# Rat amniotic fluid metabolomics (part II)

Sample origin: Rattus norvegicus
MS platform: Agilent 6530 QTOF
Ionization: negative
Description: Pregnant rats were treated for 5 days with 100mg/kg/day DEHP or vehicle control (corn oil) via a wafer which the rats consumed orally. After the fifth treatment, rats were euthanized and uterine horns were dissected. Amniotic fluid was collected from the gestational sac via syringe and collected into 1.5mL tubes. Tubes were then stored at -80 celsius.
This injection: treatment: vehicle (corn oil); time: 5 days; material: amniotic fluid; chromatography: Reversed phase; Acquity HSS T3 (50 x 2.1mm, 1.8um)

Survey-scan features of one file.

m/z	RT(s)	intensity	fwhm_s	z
231.931	1490	2.7e3	29	-
400.159	1490	1.1e3	9	-
213.915	1490	9.7e2	6	-
456.218	1491	1.6e3	12	-
159.979	1491	1.4e3	12	-
376.926	1491	9.7e2	15	1
187.936	1491	9.7e2	6	-
207.924	1491	2.7e3	33	-
363.947	1491	9.7e2	20	-
215.869	1492	1.3e3	22	-
767.581	1492	9.8e2	3	-
777.613	1492	4.2e3	5	-
778.596	1492	2.7e3	4	1
184.899	1492	1.7e3	11	-
827.629	1492	1.2e3	5	-
155.867	1492	1.1e3	11	-
125.873	1493	1.5e3	40	-
845.598	1493	1.1e3	5	-
344.093	1493	9.9e2	28	-
790.541	1493	2.6e3	5	1
877.644	1493	1.8e3	5	-
907.577	1493	1.1e3	5	1
828.593	1493	1.1e3	6	1
936.555	1493	1.0e3	5	1
278.894	1493	9.5e2	6	-
838.597	1494	4.7e3	5	1
138.895	1494	3.3e3	11	-
906.587	1494	1.0e3	6	-
199.806	1494	9.5e2	6	-
748.529	1494	3.8e3	5	-
946.579	1494	1.9e3	5	1
352.918	1494	1.7e3	11	-
195.810	1494	1.5e3	11	-
130.878	1494	1.5e3	9	-
868.562	1494	1.5e3	5	1
140.898	1494	9.2e2	7	-
209.834	1496	1.5e3	9	-
149.918	1496	1.1e3	9	-
742.538	1497	2.5e3	8	1
193.940	1497	9.4e2	8	-
191.864	1497	1.2e3	4	-
221.901	1498	1.2e3	9	-
792.556	1498	1.1e3	7	1
418.156	1498	1.1e3	10	-
824.506	1498	9.6e2	4	-
896.499	1498	1.5e3	5	1
902.519	1498	1.4e3	7	1
964.489	1498	1.2e3	5	1
134.888	1499	3.9e3	7	-
834.528	1499	3.5e3	5	1
171.948	1499	9.6e2	10	-
150.932	1499	9.6e2	6	-
429.191	1499	1.1e3	29	-
173.958	1500	4.9e3	33	-
974.523	1500	1.1e3	7	1
990.566	1500	4.4e3	5	1
912.550	1500	2.9e3	6	1
940.536	1500	2.2e3	7	1
348.946	1500	1.5e3	6	-
980.539	1500	1.4e3	8	1
115.956	1501	2.1e3	81	-
762.562	1501	1.2e3	6	1
800.627	1502	5.0e3	5	1
571.497	1502	1.5e3	5	1
85.947	1502	9.8e2	30	-
790.598	1502	3.7e3	4	1
886.571	1502	1.4e3	4	1
400.160	1502	9.9e2	15	-
667.475	1502	9.3e2	4	1
159.947	1503	2.8e3	68	-
793.585	1503	1.0e3	5	-
823.567	1503	1.2e3	7	1
195.813	1503	1.1e3	3	-
218.954	1504	3.0e3	32	-
888.553	1504	2.1e3	6	1
774.544	1504	1.2e3	9	1
696.489	1504	3.9e3	5	1
960.549	1504	3.1e3	6	1
916.538	1504	1.5e3	6	1
966.566	1505	3.3e3	5	1
194.925	1505	1.6e3	37	-
403.165	1505	1.4e3	13	-
956.536	1505	1.1e3	6	1
381.263	1505	9.8e2	15	-
950.525	1505	9.7e2	8	-
171.139	1505	2.3e3	16	-
853.643	1505	2.1e3	6	-
193.943	1505	1.4e3	21	-
284.267	1505	1.4e3	32	-
348.953	1505	1.3e3	9	-
135.903	1505	1.2e3	6	-
381.371	1506	1.3e3	4	-
381.375	1507	9.3e2	6	-
215.870	1507	1.1e3	12	-
271.835	1507	1.0e3	8	-
201.888	1508	3.4e3	71	-
880.604	1508	2.0e3	8	1
165.896	1508	1.8e3	8	-
768.530	1509	1.4e3	6	1
260.907	1509	9.1e2	24	-
701.527	1509	2.5e3	6	1
699.477	1509	1.4e3	6	-
768.520	1509	1.3e3	7	1
764.581	1510	4.8e3	5	1
508.876	1510	1.0e3	23	-
203.886	1510	2.3e3	41	-
819.555	1510	9.3e2	3	-
754.553	1510	9.1e2	5	1
269.839	1511	1.1e3	13	-
140.900	1511	1.0e3	21	-
135.898	1511	1.7e3	42	-
149.918	1511	1.6e3	12	-
232.917	1511	1.3e3	23	-
195.849	1512	1.0e3	10	-
184.903	1513	1.3e3	7	-
842.533	1514	2.6e3	5	1
515.469	1514	1.6e3	7	1
200.859	1514	1.2e3	5	-
910.519	1514	1.0e3	6	1
515.473	1515	1.6e3	6	1
372.899	1515	1.4e3	4	-
904.501	1515	1.1e3	6	1
972.489	1515	1.1e3	6	1
230.874	1515	1.4e3	10	-
372.901	1515	1.4e3	35	-
284.878	1515	9.8e2	11	-
675.477	1516	1.4e3	5	1
188.901	1516	1.2e3	17	-
183.855	1516	1.0e3	5	-
174.872	1516	9.4e2	3	-
256.237	1517	1.4e3	32	-
440.888	1517	1.4e3	92	-
956.975	1517	1.2e3	167	-
768.552	1517	1.0e3	6	-
574.222	1518	1.7e3	5	1
584.247	1518	1.4e3	5	1
858.590	1518	2.2e3	7	1
289.918	1518	1.1e3	29	-
920.556	1518	1.0e3	7	1
726.545	1519	1.7e3	7	-
130.878	1519	1.6e3	56	-
780.570	1519	1.5e3	6	1
348.959	1519	9.3e2	4	-
362.944	1519	1.6e3	6	1
184.900	1519	1.3e3	13	-
284.266	1519	1.0e3	13	-
173.957	1520	2.8e3	11	-
871.618	1520	1.9e3	6	-
793.596	1520	1.6e3	6	-
776.559	1520	2.3e3	8	-
794.590	1520	1.0e3	6	1
194.926	1520	9.1e2	6	-
856.607	1521	2.6e3	8	1
818.535	1521	2.3e3	5	1
651.476	1521	1.0e3	4	-
948.491	1521	9.7e2	4	1
886.525	1521	1.1e3	5	1
808.502	1521	9.4e2	4	-
852.656	1522	1.8e3	5	1
880.500	1522	1.1e3	7	-
173.926	1522	5.0e3	11	-
698.504	1522	2.1e3	5	1
938.599	1522	2.1e3	5	1
602.527	1522	2.0e3	4	1
842.628	1523	2.5e3	5	1
232.915	1523	1.3e3	20	-
880.612	1523	1.2e3	4	-
260.904	1523	1.2e3	13	-
162.932	1524	1.3e3	7	-
209.834	1526	1.6e3	28	-
195.810	1526	1.7e3	6	-
942.569	1526	1.5e3	5	1
796.563	1527	2.0e3	7	1
874.579	1527	3.0e3	6	-
189.918	1527	9.4e2	18	-
864.562	1528	9.9e2	6	-
173.929	1528	4.4e3	10	-
777.564	1529	1.3e3	7	1
249.844	1531	1.1e3	13	-
284.881	1532	2.0e3	6	-
372.900	1532	1.2e3	20	-
268.857	1532	9.3e2	6	-
230.872	1533	2.4e3	15	-
284.923	1533	9.7e2	4	-
840.610	1534	1.1e3	4	1
245.891	1534	1.0e3	6	-
840.619	1534	9.9e2	7	1
830.641	1535	1.7e3	6	-
184.900	1535	1.2e3	14	-
744.554	1535	4.3e3	5	1
812.543	1535	1.1e3	6	-
233.862	1536	1.1e3	8	-
246.888	1536	9.5e2	17	-
829.644	1536	2.4e3	8	-
195.812	1537	1.9e3	46	-
189.915	1537	1.1e3	14	-
270.847	1537	9.5e2	14	-
794.570	1537	2.0e3	7	1
269.839	1537	1.2e3	19	-
918.552	1537	1.1e3	7	-
900.595	1538	3.1e3	7	1
197.809	1538	2.6e3	36	-
369.239	1538	9.7e2	17	-
822.580	1538	2.7e3	7	1
962.566	1538	1.4e3	7	1
289.918	1538	1.4e3	9	-
968.582	1538	1.3e3	7	1
199.805	1538	1.1e3	32	-
882.626	1538	1.1e3	7	1
195.850	1538	1.1e3	18	-
167.837	1538	9.3e2	26	-
428.188	1539	1.1e3	9	1
890.569	1539	9.8e2	8	1
232.918	1540	1.2e3	8	-
192.831	1540	9.8e2	19	-
203.971	1540	1.4e3	17	-
231.929	1540	1.2e3	27	-
221.903	1540	1.0e3	8	-
651.478	1541	2.6e3	5	1
362.944	1541	1.3e3	12	1
661.505	1541	1.1e3	4	-
985.618	1542	1.7e3	7	1
941.609	1542	1.7e3	7	-
942.601	1542	1.1e3	3	-
923.647	1543	3.9e3	6	1
845.628	1543	3.2e3	5	1
913.619	1543	1.3e3	8	1
138.895	1543	2.2e3	31	-
991.634	1543	1.6e3	6	1
942.611	1543	1.0e3	6	-
774.532	1544	1.3e3	6	1
268.854	1544	1.3e3	24	-
774.541	1544	9.8e2	5	-
169.834	1545	1.1e3	32	-
776.560	1545	1.4e3	6	1
248.966	1546	1.3e3	4	-
627.475	1546	9.9e2	6	1
270.846	1547	9.8e2	5	-
215.873	1547	9.3e2	6	-
201.885	1548	2.7e3	13	-
271.837	1548	1.1e3	42	-
832.620	1550	1.0e3	7	-
166.923	1552	1.6e3	91	-
158.892	1552	1.1e3	44	-
858.625	1552	1.0e3	8	-
251.842	1552	9.1e2	8	-
260.902	1553	1.5e3	29	-
269.839	1553	1.1e3	18	-
246.886	1554	9.7e2	3	-
222.839	1554	9.3e2	9	-
174.879	1555	1.0e3	7	-
289.830	1555	9.9e2	10	-
195.814	1555	1.2e3	8	-
677.491	1555	9.2e2	6	1
184.903	1556	1.1e3	10	-
914.605	1556	3.9e3	5	1
828.658	1556	2.8e3	5	1
818.631	1557	2.8e3	6	1
137.893	1557	1.0e3	22	-
248.963	1557	1.5e3	23	-
138.897	1558	1.2e3	14	-
269.842	1558	1.0e3	17	-
983.994	1559	9.7e2	136	-
231.871	1559	1.6e3	29	-
465.304	1560	1.1e3	37	1
695.504	1560	1.3e3	6	-
218.961	1561	1.0e3	3	-
724.519	1561	1.6e3	6	1
232.914	1561	1.5e3	54	-
260.898	1561	1.3e3	6	-
246.887	1561	1.0e3	5	-
207.922	1563	1.3e3	21	-
940.620	1564	4.3e3	5	1
844.647	1564	3.5e3	6	1
189.917	1564	1.0e3	6	-
251.840	1564	9.5e2	4	-
173.929	1565	3.0e3	3	-
854.673	1565	2.7e3	6	1
325.185	1565	1.9e3	19	-
728.564	1565	1.5e3	7	1
128.880	1565	1.4e3	6	-
778.575	1565	3.4e3	7	1
728.557	1565	1.8e3	4	1
414.889	1566	1.0e3	79	3
270.847	1566	1.0e3	6	-
843.666	1567	1.0e3	8	-
222.843	1568	9.8e2	4	-
857.673	1568	1.5e3	7	1
289.831	1568	1.1e3	22	-
174.877	1569	1.1e3	5	-
225.799	1569	1.1e3	41	-
199.850	1569	2.4e3	42	-
259.871	1570	1.9e3	44	-
372.901	1570	1.4e3	53	-
260.899	1570	1.5e3	6	-
201.882	1571	2.4e3	16	-
184.908	1571	1.2e3	6	-
190.903	1572	1.1e3	23	-
180.974	1572	9.6e2	8	-
287.835	1572	1.6e3	41	-
509.290	1573	1.1e3	21	-
284.878	1573	4.5e3	39	1
298.860	1574	1.0e3	19	-
249.844	1575	2.1e3	41	-
339.200	1575	3.3e3	71	1
202.866	1575	1.0e3	9	-
189.914	1576	9.5e2	8	-
222.846	1576	9.4e2	7	-
298.864	1577	1.1e3	9	-
219.835	1577	1.3e3	30	-
184.905	1577	1.1e3	3	-
328.887	1577	9.6e2	4	-
291.786	1578	9.2e2	15	-
285.879	1579	1.2e3	8	-
822.637	1580	1.4e3	8	1
961.621	1581	1.5e3	7	-
184.909	1581	1.0e3	3	-
899.649	1581	3.0e3	7	1
195.848	1581	1.3e3	21	-
967.638	1581	1.2e3	8	1
346.897	1581	1.0e3	18	-
270.851	1581	9.2e2	13	-
821.632	1582	2.6e3	6	-
917.613	1582	1.6e3	7	1
889.620	1582	9.7e2	8	1
201.887	1582	3.0e3	16	-
165.895	1582	2.2e3	117	-
209.834	1582	1.5e3	108	-
127.871	1582	9.2e2	20	-
199.804	1583	1.1e3	9	-
293.782	1583	9.6e2	44	-
167.839	1583	9.7e2	10	-
174.874	1583	9.6e2	4	-
195.812	1584	1.7e3	30	-
269.840	1585	1.3e3	34	-
219.840	1585	9.1e2	6	-
155.866	1586	1.8e3	99	-
268.852	1587	1.2e3	11	-
197.810	1587	2.0e3	5	-
248.965	1587	1.5e3	69	-
847.647	1588	5.0e3	8	1
184.905	1588	1.3e3	10	-
289.919	1588	1.2e3	4	-
193.944	1588	1.1e3	6	-
199.806	1588	1.1e3	13	-
174.874	1588	1.1e3	5	-
850.648	1588	1.0e3	8	1
362.942	1588	9.8e2	6	-
217.952	1589	4.5e3	16	-
115.954	1589	1.6e3	15	-
192.928	1589	1.6e3	20	-
207.922	1589	1.5e3	17	-
167.837	1589	1.0e3	13	-
943.622	1589	2.4e3	8	1
138.895	1589	2.1e3	13	-
993.650	1589	2.0e3	8	1
915.635	1589	1.9e3	8	1
159.947	1589	1.8e3	20	-
227.201	1589	1.5e3	16	-
352.918	1589	1.1e3	26	-
683.576	1589	9.7e2	5	-
303.900	1589	9.5e2	13	-
987.633	1590	2.6e3	8	1
849.648	1590	2.4e3	8	-
203.972	1590	1.3e3	17	-
328.890	1590	1.0e3	41	-
690.605	1590	1.8e3	5	1
256.236	1590	1.0e3	16	-
169.835	1591	1.3e3	19	-
197.808	1591	1.9e3	12	-
149.919	1591	1.7e3	85	-
180.972	1591	9.3e2	27	-
174.875	1593	9.6e2	3	-
102.937	1594	5.0e3	90	-
629.492	1594	1.2e3	7	-
291.787	1595	1.0e3	6	-
173.929	1595	3.2e3	6	-
137.894	1595	1.1e3	40	-
172.872	1595	1.1e3	8	-
201.885	1597	2.5e3	5	-
219.835	1597	1.2e3	10	-
184.908	1597	9.1e2	10	-
245.893	1598	1.5e3	42	-
231.871	1598	1.6e3	14	-
246.888	1599	1.1e3	22	-
190.902	1599	1.0e3	2	-
215.873	1599	1.0e3	25	-
440.888	1600	1.1e3	37	-
300.901	1600	1.0e3	15	-
291.793	1600	9.3e2	8	-
142.929	1601	2.6e3	200	-
259.873	1601	1.6e3	6	-
138.896	1601	1.3e3	14	-
251.840	1601	1.0e3	6	-
222.842	1601	9.8e2	12	-
102.934	1602	4.6e3	4	-
271.837	1602	1.1e3	36	-
372.898	1603	1.3e3	8	-
858.678	1604	2.9e3	11	-
291.786	1604	1.1e3	12	-
